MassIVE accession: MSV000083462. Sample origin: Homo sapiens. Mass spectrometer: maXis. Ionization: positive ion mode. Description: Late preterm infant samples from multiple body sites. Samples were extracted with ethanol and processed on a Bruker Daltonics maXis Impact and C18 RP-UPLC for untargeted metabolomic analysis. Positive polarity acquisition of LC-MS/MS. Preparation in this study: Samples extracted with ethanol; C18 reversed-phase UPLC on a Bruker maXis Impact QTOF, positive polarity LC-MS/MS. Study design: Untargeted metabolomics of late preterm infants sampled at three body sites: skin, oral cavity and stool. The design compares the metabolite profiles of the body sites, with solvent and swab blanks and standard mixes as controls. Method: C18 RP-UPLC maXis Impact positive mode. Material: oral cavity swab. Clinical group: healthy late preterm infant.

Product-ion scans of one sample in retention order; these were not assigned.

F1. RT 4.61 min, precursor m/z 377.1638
105.0338:18 145.0712:8 160.9920:8 173.0506:4 179.0030:19 191.0607:11 197.0133:39 197.0848:24 198.0162:4 206.0885:12 209.0696:11 215.0239:67 216.0273:6 233.0343:5 255.0555:5 258.1035:100 259.1051:5 277.0767:10 295.0867:48 296.0909:8 313.0974:30 314.1011:5

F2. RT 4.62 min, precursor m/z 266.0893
105.0340:54 132.9720:8 148.9913:21 150.9851:100 151.9887:6 163.0773:7 164.9862:5 167.0004:4 168.9958:48 170.0005:7 182.9778:4 187.0042:8 191.0167:8 194.9752:9 200.9859:7 205.0172:7 207.0339:6 209.0259:26 212.9867:28 230.9960:12 235.0081:5 253.0171:35

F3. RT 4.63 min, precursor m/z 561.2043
163.0770:6 179.0037:9 197.0139:26 215.0241:40 216.0295:3 233.0325:4 255.0542:7 261.1126:13 262.1197:3 277.0774:6 295.0871:45 296.0927:8 313.0972:64 314.1012:9 321.1688:7 323.0825:100 323.1835:5 324.0853:16 325.0905:4 341.0921:86 342.0956:16 515.1979:6

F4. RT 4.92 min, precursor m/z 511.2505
99.0452:4 105.0352:4 125.0976:8 131.0876:5 151.1093:5 153.0911:5 155.1080:7 163.1115:6 167.1084:4 175.1103:5 205.1227:4 211.0934:5 227.1308:6 245.1411:5 261.1103:8 267.1211:23 268.1271:8 285.1038:5 323.1454:15 508.3104:4 509.2698:20 511.2520:100

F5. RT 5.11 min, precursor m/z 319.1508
93.0683:5 95.0849:7 105.0330:15 107.0497:6 107.0856:10 109.1005:5 121.1010:6 135.0797:5 149.0585:12 149.0945:7 150.0612:5 165.0861:5 185.0664:7 197.0769:5 197.1143:10 211.0711:6 215.0264:6 229.0828:5 259.0861:5 284.1636:6 317.1763:8 319.1501:100

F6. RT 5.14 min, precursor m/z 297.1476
81.0710:4 91.0547:4 95.0859:5 105.0695:3 107.0492:10 107.0865:3 109.1017:4 120.0556:6 129.0681:3 133.0650:4 135.0428:7 153.0693:4 155.0843:15 165.0697:9 168.0563:5 183.0790:25 184.0826:4 193.0643:7 211.0747:100 212.0781:21 215.0206:4 225.0894:10

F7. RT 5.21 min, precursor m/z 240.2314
79.0536:6 95.0495:12 105.0334:100 105.0695:4 106.0358:9 109.1016:4 119.0837:3 123.0436:3 149.0129:3 163.0751:22 164.0806:4 197.0139:3 240.2333:11

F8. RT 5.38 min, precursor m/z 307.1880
103.0534:16 105.0689:25 107.0475:42 117.0685:15 129.0686:14 130.0411:23 131.0480:20 133.0639:38 137.0585:49 145.0649:13 147.0428:80 157.0647:23 161.0595:29 162.0664:100 175.0744:17 179.0844:20 207.0792:33 229.0832:20 235.0742:84 236.0795:16 252.0763:19 267.1016:19

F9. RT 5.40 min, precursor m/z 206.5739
105.0317:8 128.9862:7 143.0245:12 145.0188:5 146.0285:9 151.0128:8 152.0295:100 153.0379:10 155.0349:11 159.0397:6 161.0347:19 163.0414:5 168.0456:8 172.0436:9 173.0424:7 174.0393:5 177.0568:34 181.0635:18 182.0717:8 186.0616:31 194.0707:15 195.0674:45

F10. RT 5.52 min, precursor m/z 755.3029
195.1171:4 253.1562:11 254.1613:3 301.0695:2 313.1765:6 314.1842:2 367.1566:2 373.2030:2 385.1878:5 395.1825:3 409.2519:3 455.1998:3 515.2211:4 575.2427:10 576.2457:3 635.2609:18 636.2643:6 695.2812:41 696.2839:15 697.2866:3 753.4430:3 755.3034:100

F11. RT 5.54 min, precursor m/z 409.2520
99.0425:5 105.0352:5 107.0838:6 109.0638:8 109.0998:5 125.0957:5 133.0652:10 133.1004:5 135.0783:7 145.1037:5 151.1112:6 156.1384:6 185.1338:6 195.1189:6 205.1198:10 295.1527:6 333.1442:6 349.1375:6 350.1550:5 351.1537:12 407.2360:13 409.2519:100

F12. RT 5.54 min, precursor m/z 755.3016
195.1147:4 253.1581:13 254.1600:3 313.1789:9 395.1811:3 411.2604:2 453.1825:2 455.1967:3 515.2205:7 516.2227:2 575.2375:9 576.2408:2 635.2624:23 636.2659:7 637.2650:2 695.2839:40 696.2793:16 697.2897:5 753.3658:3 753.4169:3 753.4650:3 755.3024:100

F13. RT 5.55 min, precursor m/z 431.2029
83.0475:2 105.0686:6 107.0831:4 121.0988:2 131.0841:2 133.0639:100 134.0681:12 137.0446:9 137.0935:3 151.0745:4 163.1093:3 297.1328:4 333.1642:3 411.2717:3 429.2223:4 429.2735:8

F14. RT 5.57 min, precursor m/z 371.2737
81.0695:7 95.0847:6 109.0637:6 109.1018:10 119.0858:8 125.0966:8 133.0987:5 135.1147:7 137.0955:9 147.0417:6 147.1172:5 149.0601:11 151.1098:9 155.1054:6 163.1101:7 165.1272:6 193.1241:6 261.0444:6 263.0795:10 277.2161:5 369.2568:10 371.2720:100

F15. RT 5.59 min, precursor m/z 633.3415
89.0582:12 109.1011:11 125.0937:42 133.0857:15 153.0885:13 163.1094:15 171.0997:33 189.1103:52 227.1264:100 228.1290:17 245.1368:23 337.0977:12 369.2191:13 397.2191:21 399.2327:17 415.2281:37 427.2297:28 445.2368:43 569.3184:15 615.3284:13 631.3210:17 631.3571:14

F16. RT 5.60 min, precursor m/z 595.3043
125.0955:6 193.1188:7 209.0768:7 227.1244:11 228.1274:6 267.1552:7 279.1539:11 293.1678:8 335.1768:7 337.1023:8 351.1736:7 353.1938:8 371.2024:6 407.1957:8 409.2205:9 435.1991:7 592.3126:13 592.3467:11 592.4053:56 593.3229:56 593.4017:18 595.3049:100

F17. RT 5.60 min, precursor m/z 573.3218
95.0848:11 109.0981:7 123.0787:9 125.0948:25 153.0895:10 155.1054:9 189.1104:23 193.1186:8 213.1079:13 227.1277:38 245.1382:14 261.1069:77 335.1787:9 335.2173:19 337.1020:100 338.1083:15 363.1723:7 365.1343:31 410.2199:11 413.2142:9 570.3298:55 571.3239:23

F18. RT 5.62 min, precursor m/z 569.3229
97.0994:5 107.0838:8 123.0782:5 125.0954:21 133.0841:5 153.0902:8 171.1049:8 175.0946:5 189.1104:12 211.0928:6 227.1261:27 245.1362:10 261.1069:8 359.2408:5 381.2213:8 383.2038:11 387.2353:5 409.2145:22 566.3632:12 567.3083:17 567.3434:18 569.3218:100

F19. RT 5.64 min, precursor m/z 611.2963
125.0948:1 153.0887:1 157.0842:1 189.1102:2 197.0770:3 211.0921:6 212.0970:1 213.1100:2 227.1246:4 228.1304:1 401.2159:2 415.2286:1 423.1943:19 424.1992:5 425.1961:1 437.2094:10 438.2104:2 441.1964:1 608.3118:1 608.3660:1 609.3165:3 611.2970:100

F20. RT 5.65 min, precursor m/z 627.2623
125.0940:6 133.0854:9 213.1103:23 227.1255:45 228.1280:9 245.0661:9 249.0623:6 263.0784:22 301.0936:12 401.1451:8 415.1595:6 439.1604:51 440.1610:10 453.1751:30 454.1767:7 457.1681:37 458.1712:13 471.1826:12 624.0281:30 625.0278:6 625.3163:15 627.2617:100

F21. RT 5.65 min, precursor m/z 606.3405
97.1000:11 125.0938:30 157.0849:12 171.0996:25 175.0953:11 189.1102:48 213.1109:42 227.1255:100 228.1259:11 245.1358:12 337.1037:10 365.1355:24 365.1923:14 383.2016:43 397.2172:21 401.2142:60 402.2144:17 415.2280:32 423.1947:19 553.2975:15 571.3047:18 603.3820:13

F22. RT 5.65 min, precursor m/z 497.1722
89.0590:2 109.0993:3 125.0952:2 133.0851:2 133.0991:2 145.1027:2 147.1162:2 159.1141:2 177.1087:3 233.0762:13 234.0804:2 245.0664:2 261.1058:5 283.1697:3 285.0591:2 291.1920:2 381.0916:18 382.0976:4 463.3571:2 494.3103:2 495.2876:5 497.1720:100

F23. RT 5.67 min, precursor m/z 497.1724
89.0590:2 107.0842:1 125.0935:2 133.0847:1 133.0991:1 135.1151:1 149.0596:1 149.0938:1 151.1093:1 153.0897:1 157.0829:2 163.1115:1 223.1324:1 233.0766:26 234.0795:3 261.1082:2 305.0962:3 381.0914:20 382.0942:5 494.3189:1 495.2885:2 497.1726:100

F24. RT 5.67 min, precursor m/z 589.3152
97.0997:19 125.0936:47 133.0838:11 139.0746:13 153.0898:17 157.0857:18 171.0990:32 175.0952:16 189.1094:49 213.1104:34 227.1258:100 228.1283:13 245.1348:25 351.2110:11 371.2058:12 383.2031:40 397.2185:21 401.2130:45 415.2290:18 571.3051:16 587.3396:11 589.3167:17

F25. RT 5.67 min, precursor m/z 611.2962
107.0496:7 133.0637:6 133.0859:9 223.0706:12 262.1315:7 277.1179:9 279.1342:12 293.1154:13 311.1246:7 385.1777:12 423.1950:14 424.1964:6 437.2083:7 557.2599:18 558.2633:9 575.2701:19 576.2791:14 608.3044:6 608.3750:6 609.3148:16 609.3818:9 611.2967:100

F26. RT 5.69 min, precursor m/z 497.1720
83.0846:1 89.0592:1 95.0837:1 129.0512:2 133.0849:1 133.0998:1 149.0587:1 153.0895:1 167.1059:1 233.0756:32 234.0784:4 253.1417:1 261.1070:2 277.0652:5 283.1754:1 305.0962:1 381.0896:34 382.0937:8 383.0962:1 495.2756:1 495.3248:1 497.1727:100

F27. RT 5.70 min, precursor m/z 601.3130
123.0784:37 125.0937:26 141.0896:8 151.0740:7 153.0887:21 171.1004:21 187.0940:12 189.1107:37 227.1254:100 228.1300:10 245.1364:11 365.1318:14 379.2096:7 395.2033:12 397.2175:34 413.2124:55 414.2167:13 415.2239:12 565.2952:10 583.3057:32 584.3091:9 598.3284:12

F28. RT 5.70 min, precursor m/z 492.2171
93.0695:5 105.0330:20 106.0345:5 107.0849:5 149.0231:19 149.0589:100 150.0608:12 151.1111:4 163.0736:35 163.1083:5 193.0849:12 205.1170:4 233.0754:28 243.1586:4 249.1082:4 261.1048:4 277.0658:13 305.1266:4 381.0876:17 489.2467:10 489.2816:13 490.2828:9

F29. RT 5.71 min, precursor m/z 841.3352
221.1313:2 279.1714:6 339.1920:8 340.1965:2 399.2122:3 400.2160:1 481.2244:2 541.2306:2 601.2540:3 661.2748:6 662.2727:2 721.2928:10 722.2974:6 723.3040:2 781.1949:1 781.3146:34 782.3173:16 783.3245:4 784.3296:1 839.3804:2 839.4399:1 841.3356:100

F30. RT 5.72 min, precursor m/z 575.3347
97.0996:22 107.0837:10 125.0946:67 143.1056:13 153.0896:18 171.1002:46 189.1103:86 227.1257:100 228.1282:13 245.1358:38 261.1080:8 295.1866:8 337.1016:9 369.2240:49 370.2264:10 387.2335:75 388.2372:16 397.2176:18 415.2281:34 416.2312:10 539.3165:21 557.3251:28
